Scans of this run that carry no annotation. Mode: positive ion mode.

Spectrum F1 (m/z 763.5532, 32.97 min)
# ProductMz	Int.
395.1953	128
463.2845	128
474.7990	83
490.8221	175
500.2057	145
500.8386	128
510.2112	65
527.1401	68
532.4120	107
535.1582	119
558.4832	121
559.4139	172
570.1297	75
601.9443	70
610.1920	87
626.4434	999
627.0547	64
637.1958	153
644.6984	64
646.4669	70
648.4476	75
661.2767	72
689.3580	160
694.7362	759
695.6199	171
716.9562	590
728.9604	306
730.8464	174

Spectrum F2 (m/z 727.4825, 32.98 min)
# ProductMz	Int.
348.7574	106
445.5398	120
457.3107	235
462.8070	62
480.4324	182
522.1073	103
522.9434	64
533.5243	63
535.6710	106
541.0518	58
571.7427	98
590.6232	225
598.9920	124
600.2215	149
612.2792	80
641.4608	384
642.4316	539
643.4468	72
650.2521	109
654.3015	65
657.8390	234
658.6028	999
659.1232	148
659.9858	297
666.5605	370
679.9719	272
680.9302	418
697.5069	129

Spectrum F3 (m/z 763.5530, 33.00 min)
# ProductMz	Int.
225.1150	103
355.0302	69
376.1441	276
422.7931	76
427.3650	194
442.4585	67
491.7043	107
500.7616	198
522.2828	67
533.4064	229
539.5281	64
558.7630	251
566.5325	115
626.7453	266
627.7845	301
636.5734	447
642.2970	230
648.1789	147
649.8191	186
655.4883	148
675.5991	124
678.8671	98
694.5873	999
695.6024	194
698.6104	66
701.3725	65
703.9611	73
716.7371	642

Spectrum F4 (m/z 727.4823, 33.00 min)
# ProductMz	Int.
291.0714	253
430.9558	554
464.4996	206
489.8766	197
501.3222	218
508.3416	176
511.2016	292
522.7261	326
523.7452	206
541.2378	220
549.0839	421
574.4238	179
590.6807	422
594.8547	458
599.8138	247
600.7583	219
611.0542	182
628.1965	534
641.3975	514
642.3156	999
643.1105	480
659.0632	697
659.8055	175
669.9512	454
670.6406	271
680.4306	368
680.9656	570
690.7296	341

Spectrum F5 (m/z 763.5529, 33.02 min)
# ProductMz	Int.
267.2249	145
281.2997	89
359.0331	147
386.2812	58
412.8701	59
483.0801	127
491.8701	90
511.3499	138
526.5300	81
549.8414	207
559.8064	69
591.4435	69
626.4653	801
627.1061	295
627.7510	520
635.0318	98
636.7797	218
644.6135	77
656.5273	57
662.4076	113
663.4014	162
677.0017	110
678.8574	248
694.6312	999
695.3230	404
701.4182	156
716.3427	261
717.1373	55

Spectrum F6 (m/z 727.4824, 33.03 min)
# ProductMz	Int.
266.9095	146
462.6609	109
465.4421	122
472.7324	284
475.1011	313
530.2825	184
532.7797	92
539.0337	117
540.4070	179
544.5867	128
559.6965	160
589.4588	295
590.3032	332
591.6992	135
592.2615	313
600.5901	364
602.1692	162
606.6920	128
611.5287	108
641.3410	146
642.3386	999
646.4490	127
658.6393	470
659.5421	167
669.3350	117
670.2027	109
680.4142	292
681.9450	190

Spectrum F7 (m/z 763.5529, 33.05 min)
# ProductMz	Int.
265.0413	114
337.3738	97
360.2644	284
370.9546	69
371.9167	45
435.3829	83
450.4153	230
484.9151	269
504.4739	108
506.7930	127
527.4669	152
548.4542	105
559.6246	360
578.5415	145
608.9427	196
625.4637	159
626.5036	685
627.0289	973
636.7607	999
647.3790	80
664.4531	185
678.5912	611
687.6912	184
694.7792	756
695.8732	223
703.2267	258
716.5742	638
717.8830	938

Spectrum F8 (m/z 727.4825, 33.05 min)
# ProductMz	Int.
319.3286	121
329.1181	118
453.2001	121
463.2409	408
464.8674	252
475.2167	235
523.5912	591
574.8371	89
590.7747	672
591.5763	263
593.5389	66
599.1477	244
600.9018	163
606.9491	77
607.9197	213
609.3911	331
611.0002	128
627.2272	195
641.1868	326
642.1822	413
643.2505	219
646.6754	119
658.7233	999
659.5365	80
661.9220	133
664.3745	314
680.6223	333
681.5327	446

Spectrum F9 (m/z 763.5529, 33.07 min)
# ProductMz	Int.
412.4450	94
422.9281	170
491.1974	87
492.7079	86
506.5903	109
510.8770	113
538.7010	161
557.6534	123
558.3601	63
558.9523	232
559.6096	68
562.9434	100
569.2957	210
578.0967	142
624.2811	140
626.7924	999
627.3601	84
633.5247	77
634.8884	184
637.0755	104
637.6213	165
648.1285	96
650.1797	162
694.7150	993
695.5549	701
696.6328	354
717.2631	203
727.5345	128

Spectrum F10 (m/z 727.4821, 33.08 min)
# ProductMz	Int.
298.8683	166
364.2161	131
507.3721	103
518.3389	455
523.0054	203
523.9167	93
530.2491	364
532.9194	455
573.1680	357
575.3191	372
586.3334	73
590.5208	493
592.0449	295
598.7114	217
600.8012	999
602.3225	656
614.8905	802
641.1823	652
642.2556	900
643.2473	295
650.1989	213
658.9462	746
659.5815	264
660.6718	690
665.4434	317
668.4149	272
669.9891	773
680.7300	819

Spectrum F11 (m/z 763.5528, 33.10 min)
# ProductMz	Int.
257.1097	72
422.7782	68
451.8791	55
490.9044	234
491.8652	137
530.9047	195
554.4129	95
558.8212	570
568.8242	186
593.8652	73
598.7786	93
610.9009	138
612.2758	71
624.7014	51
626.2786	136
626.9354	999
636.4008	406
645.0011	194
678.4023	215
680.8076	162
688.8906	232
694.7332	290
695.4056	373
695.9100	138
699.0615	201
705.5834	40
717.6518	234

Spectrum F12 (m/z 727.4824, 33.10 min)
# ProductMz	Int.
436.2221	201
454.7649	148
476.0339	159
485.9494	392
488.9965	172
517.2562	91
521.4893	148
523.7645	304
526.7115	81
533.5605	329
541.2885	140
543.6721	87
574.4725	183
581.4636	86
582.3449	114
590.0858	178
590.6199	577
607.0359	139
611.4978	156
626.1671	127
641.4582	999
642.2828	434
656.2678	136
658.2938	567
658.8955	205
666.2806	82
680.4778	509
683.6761	121

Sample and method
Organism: Thalassiosira pseudonana
Instrument: Thermo Scientific LTQ FT Ultra
Extract: 90:10 water:acetonitrile
Method: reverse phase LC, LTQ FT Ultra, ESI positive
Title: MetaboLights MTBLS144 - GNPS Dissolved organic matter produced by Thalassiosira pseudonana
